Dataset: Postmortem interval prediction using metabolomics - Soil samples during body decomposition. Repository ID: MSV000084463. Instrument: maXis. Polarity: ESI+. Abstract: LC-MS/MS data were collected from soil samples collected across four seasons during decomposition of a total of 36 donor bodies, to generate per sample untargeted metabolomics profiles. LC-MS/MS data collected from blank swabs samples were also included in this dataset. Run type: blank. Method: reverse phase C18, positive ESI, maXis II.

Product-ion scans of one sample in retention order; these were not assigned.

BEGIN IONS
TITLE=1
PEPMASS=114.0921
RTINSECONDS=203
114.089 999
114.265 85
114.370 75
END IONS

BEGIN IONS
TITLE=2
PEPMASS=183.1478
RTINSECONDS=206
106.043 63
109.105 270
123.070 99
137.088 218
142.178 63
156.139 440
157.102 170
159.967 206
159.984 278
163.120 166
165.049 202
165.097 317
167.095 166
177.981 111
179.113 178
183.146 999
END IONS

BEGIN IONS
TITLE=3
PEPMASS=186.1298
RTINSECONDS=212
77.005 29
93.038 76
117.033 30
117.069 30
121.072 46
122.065 36
123.122 66
125.083 45
127.080 103
127.090 103
128.095 50
145.104 219
163.065 52
163.116 999
164.095 59
164.126 47
165.095 25
168.099 32
169.820 10
180.003 34
180.133 20
181.075 38
181.121 191
181.948 34
186.130 719
END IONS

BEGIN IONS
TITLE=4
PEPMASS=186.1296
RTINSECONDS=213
79.024 27
93.042 54
99.058 40
117.978 34
118.080 52
121.061 65
126.893 27
127.091 73
139.107 44
141.065 32
143.957 28
145.083 22
145.106 191
161.022 33
163.115 838
164.072 32
164.118 85
164.899 14
165.141 15
167.112 28
169.125 26
177.959 31
181.077 39
181.127 271
182.133 17
186.131 999
END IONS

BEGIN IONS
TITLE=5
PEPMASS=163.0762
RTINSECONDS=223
105.034 730
163.075 999
END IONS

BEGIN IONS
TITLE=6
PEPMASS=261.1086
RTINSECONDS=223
100.073 80
166.080 40
180.878 64
192.945 84
203.034 110
207.135 57
233.076 55
235.088 45
237.125 43
242.182 68
253.090 22
261.105 999
END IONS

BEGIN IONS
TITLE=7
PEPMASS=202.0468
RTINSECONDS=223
201.072 178
201.984 111
202.047 999
END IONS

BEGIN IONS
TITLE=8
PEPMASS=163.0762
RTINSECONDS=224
105.006 115
105.028 494
132.138 72
163.073 999
END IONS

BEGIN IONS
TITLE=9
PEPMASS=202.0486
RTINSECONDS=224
109.098 110
125.044 148
202.050 999
END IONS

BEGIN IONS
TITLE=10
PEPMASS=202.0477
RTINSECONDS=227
115.999 73
157.123 86
162.045 111
164.012 92
167.041 116
184.102 105
202.048 999
END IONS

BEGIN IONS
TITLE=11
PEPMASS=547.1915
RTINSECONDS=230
97.067 13
111.126 19
133.962 12
169.108 12
232.944 13
233.044 36
233.080 143
234.084 21
235.096 14
245.017 14
262.997 13
279.187 16
311.188 17
336.986 34
337.103 999
338.032 15
338.109 159
338.311 15
339.104 37
340.111 12
365.120 16
366.128 13
369.027 16
391.211 12
468.235 11
513.197 13
523.012 11
END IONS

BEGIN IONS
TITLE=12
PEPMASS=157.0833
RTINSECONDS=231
74.929 212
139.517 112
157.080 999
END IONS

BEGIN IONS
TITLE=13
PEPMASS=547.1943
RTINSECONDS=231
113.965 11
213.073 11
231.169 17
233.080 175
234.089 30
234.149 13
235.069 12
235.097 14
252.932 11
261.095 22
301.018 13
305.102 11
307.090 11
331.207 17
337.006 22
337.104 999
338.055 29
338.112 140
339.068 12
339.107 37
340.031 15
340.115 14
376.142 13
407.032 11
432.931 18
513.205 13
513.315 11
529.224 13
END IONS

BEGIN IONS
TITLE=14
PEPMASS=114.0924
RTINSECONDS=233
86.059 169
114.093 999
END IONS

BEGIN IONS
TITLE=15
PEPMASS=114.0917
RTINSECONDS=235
113.962 116
114.061 91
114.090 999
END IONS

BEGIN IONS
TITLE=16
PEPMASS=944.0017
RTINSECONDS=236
82.945 56
149.097 84
243.130 66
247.917 94
312.759 48
314.773 58
337.071 87
337.108 173
343.923 58
355.017 47
407.040 52
523.093 82
525.270 55
526.836 95
565.303 63
604.575 79
607.164 53
624.885 58
633.194 82
663.379 47
707.146 63
724.055 53
752.727 74
800.025 56
825.464 81
935.053 73
938.974 56
943.998 999
END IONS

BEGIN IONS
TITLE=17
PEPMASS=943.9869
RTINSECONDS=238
157.077 50
233.076 120
317.349 50
337.097 363
338.107 190
339.186 109
402.246 165
458.708 75
492.769 87
534.759 123
554.107 156
571.147 134
592.868 73
627.169 117
628.833 229
723.621 98
746.845 154
870.973 140
902.983 112
906.135 78
923.713 109
925.006 100
925.493 154
941.523 39
943.980 999
END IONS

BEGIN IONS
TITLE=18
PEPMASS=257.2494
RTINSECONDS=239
85.106 799
97.087 799
163.100 400
191.003 949
197.122 999
200.044 766
205.074 749
239.158 799
247.056 583
END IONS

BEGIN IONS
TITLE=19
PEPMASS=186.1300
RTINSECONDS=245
121.062 188
125.083 161
143.138 318
145.093 188
163.064 144
163.117 304
164.119 202
165.120 147
181.104 192
181.133 150
186.133 999
END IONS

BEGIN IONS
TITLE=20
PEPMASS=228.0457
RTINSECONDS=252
99.050 271
107.035 251
121.100 259
135.118 222
149.029 190
149.061 328
150.051 275
171.128 97
188.057 230
194.115 194
207.089 190
210.950 178
211.060 186
211.105 251
211.155 194
222.974 206
228.043 999
END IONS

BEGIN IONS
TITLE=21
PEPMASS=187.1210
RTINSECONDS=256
108.058 215
127.081 118
145.109 165
163.118 336
163.137 127
163.172 88
181.125 133
182.113 304
187.121 999
END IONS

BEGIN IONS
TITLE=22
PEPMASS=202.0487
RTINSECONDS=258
97.075 746
177.981 716
179.002 999
END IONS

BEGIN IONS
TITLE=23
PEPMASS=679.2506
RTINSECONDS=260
149.063 15
243.102 13
337.010 13
337.105 515
338.051 20
338.110 94
339.111 16
364.948 17
365.050 46
365.137 999
365.286 12
366.015 14
366.140 200
366.247 12
367.130 20
441.007 14
END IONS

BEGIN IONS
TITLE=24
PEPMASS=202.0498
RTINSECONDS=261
97.990 144
174.182 123
183.100 94
202.047 999
END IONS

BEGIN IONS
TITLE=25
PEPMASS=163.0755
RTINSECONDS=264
105.037 437
163.073 999
END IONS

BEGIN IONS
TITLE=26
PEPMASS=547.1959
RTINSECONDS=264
96.964 16
115.956 20
119.096 30
206.977 10
232.976 17
233.082 134
234.067 34
241.116 15
267.154 20
282.088 17
335.012 23
336.926 14
336.977 29
337.051 80
337.104 999
338.110 141
339.077 19
339.765 17
340.105 16
357.136 16
401.130 26
435.193 14
467.296 22
531.830 15
END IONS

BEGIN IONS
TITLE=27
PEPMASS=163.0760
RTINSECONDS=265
105.035 343
106.035 210
137.101 79
163.073 999
END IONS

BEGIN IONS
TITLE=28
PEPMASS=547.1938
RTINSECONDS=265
213.044 22
233.078 130
234.071 17
234.981 16
240.931 20
255.026 15
256.028 24
275.047 22
309.174 27
335.181 28
336.964 21
337.033 42
337.104 999
337.984 20
338.037 30
338.100 170
339.115 48
340.940 10
353.825 14
354.232 27
366.133 12
486.986 16
544.548 22
END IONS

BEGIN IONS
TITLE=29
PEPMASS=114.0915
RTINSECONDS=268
113.016 168
113.089 195
114.090 999
END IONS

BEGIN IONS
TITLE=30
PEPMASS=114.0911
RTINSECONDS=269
113.078 56
113.963 214
114.057 74
114.092 999
END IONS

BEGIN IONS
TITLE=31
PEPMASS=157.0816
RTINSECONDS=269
114.072 999
139.082 925
139.118 585
END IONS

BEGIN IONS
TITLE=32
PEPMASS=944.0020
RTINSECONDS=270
195.101 461
206.129 768
231.122 704
235.118 576
295.037 512
319.039 551
335.170 256
337.108 832
349.233 346
366.154 564
396.847 999
432.871 231
514.908 730
576.266 333
577.745 461
583.117 564
627.958 538
633.955 410
654.163 359
677.062 628
698.172 448
709.199 435
723.081 295
745.905 589
870.317 679
884.964 346
925.637 384
941.905 435
END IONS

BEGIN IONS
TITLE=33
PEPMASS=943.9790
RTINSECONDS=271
237.909 666
251.116 616
269.051 849
283.087 632
285.028 999
337.092 266
338.119 616
372.991 500
385.230 533
413.111 649
517.301 782
663.385 583
676.710 399
743.207 466
881.268 683
938.152 449
END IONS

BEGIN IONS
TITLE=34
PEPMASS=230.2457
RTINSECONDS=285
170.972 68
176.149 55
211.107 41
212.231 91
213.234 77
230.245 999
END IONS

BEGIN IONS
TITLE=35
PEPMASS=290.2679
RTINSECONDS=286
105.035 84
107.048 29
167.902 96
173.125 89
176.147 65
197.059 84
242.223 102
242.247 168
243.254 70
264.008 55
290.265 999
END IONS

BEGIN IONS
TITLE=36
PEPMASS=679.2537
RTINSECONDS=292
157.052 19
231.212 13
234.081 12
249.060 11
337.002 14
337.101 408
338.105 83
364.177 13
364.961 12
365.050 13
365.134 999
365.994 19
366.138 269
367.129 35
498.771 10
521.083 12
580.058 13
585.029 11
END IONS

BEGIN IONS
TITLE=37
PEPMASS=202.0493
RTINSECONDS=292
137.026 65
184.127 20
184.168 112
202.048 999
END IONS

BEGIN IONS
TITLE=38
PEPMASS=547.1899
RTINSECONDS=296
115.958 14
184.057 15
231.051 17
233.047 45
233.074 136
234.072 18
235.084 17
257.124 15
261.114 20
291.017 15
305.142 15
336.972 16
337.009 17
337.102 999
338.044 37
338.104 184
339.083 14
339.114 42
366.112 19
407.045 23
429.157 23
477.341 19
509.082 22
510.012 26
523.139 13
544.201 20
END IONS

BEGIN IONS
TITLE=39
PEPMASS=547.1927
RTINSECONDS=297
177.115 16
202.991 22
233.080 146
234.083 21
302.035 18
334.040 24
335.038 10
336.317 16
337.104 999
337.281 37
338.091 133
339.076 21
339.114 32
339.234 19
342.169 12
351.028 21
351.113 23
365.048 12
365.110 11
366.098 15
371.224 38
450.985 21
469.151 21
487.083 16
542.007 11
END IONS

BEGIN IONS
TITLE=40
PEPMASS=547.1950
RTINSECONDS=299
198.112 27
233.026 37
233.078 138
234.069 25
271.231 28
305.152 14
331.787 20
335.218 26
336.892 33
336.984 37
337.033 67
337.107 999
337.348 13
337.416 20
338.018 38
338.077 53
338.108 199
339.039 40
339.124 30
352.195 21
392.892 29
453.108 19
474.901 13
508.861 24
523.261 16
END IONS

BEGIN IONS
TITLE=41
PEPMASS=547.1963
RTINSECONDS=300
161.014 16
182.976 19
207.095 13
233.027 14
233.080 155
246.923 19
313.078 20
313.135 27
328.905 15
336.970 35
337.104 999
338.070 88
338.112 220
338.769 12
338.895 16
339.115 20
340.104 15
340.177 24
357.204 15
365.140 54
395.042 19
423.045 13
425.025 17
447.003 25
452.976 18
483.306 19
505.059 20
526.980 14
END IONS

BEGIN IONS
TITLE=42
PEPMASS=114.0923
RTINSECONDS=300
96.075 58
114.090 999
END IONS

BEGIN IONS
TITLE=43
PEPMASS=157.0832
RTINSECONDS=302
102.091 117
113.097 125
116.972 108
138.060 33
157.086 999
END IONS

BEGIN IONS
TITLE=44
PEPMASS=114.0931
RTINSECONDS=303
108.327 50
114.090 999
END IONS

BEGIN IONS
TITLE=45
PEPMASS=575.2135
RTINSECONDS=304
207.068 84
253.108 82
261.041 102
261.076 56
261.110 346
262.027 50
263.107 95
264.175 76
337.102 999
338.105 534
339.112 56
344.423 39
363.010 117
365.034 147
365.084 177
365.134 951
366.116 357
366.143 420
369.764 43
403.314 39
410.981 89
415.217 61
417.048 154
497.245 56
538.198 115
553.199 108
573.101 95
573.406 71
END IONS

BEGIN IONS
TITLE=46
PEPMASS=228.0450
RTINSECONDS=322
90.969 144
123.068 117
149.057 210
151.029 87
155.106 138
211.098 357
213.189 45
228.043 999
END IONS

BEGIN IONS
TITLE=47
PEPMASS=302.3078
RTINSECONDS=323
106.091 162
164.074 142
233.087 145
249.216 61
258.272 123
302.307 999
END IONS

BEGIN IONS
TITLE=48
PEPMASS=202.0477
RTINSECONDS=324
177.981 35
202.046 999
END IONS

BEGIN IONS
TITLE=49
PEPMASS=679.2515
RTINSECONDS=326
95.088 18
233.027 22
243.067 12
243.107 36
308.765 10
322.242 18
322.886 10
337.104 629
338.102 112
339.109 37
340.063 13
349.167 12
364.981 14
365.049 22
365.137 999
365.687 10
365.991 18
366.049 24
366.136 207
367.138 17
368.137 16
677.098 11
END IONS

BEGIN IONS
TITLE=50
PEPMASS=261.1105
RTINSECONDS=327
170.584 775
225.155 999
END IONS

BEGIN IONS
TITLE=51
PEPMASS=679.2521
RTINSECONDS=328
243.102 20
260.026 12
333.364 10
337.020 18
337.104 622
338.114 100
339.075 20
339.105 13
365.134 999
366.047 36
366.138 158
367.091 13
367.138 47
367.205 13
386.235 11
406.131 10
415.196 10
632.509 11
677.096 12
END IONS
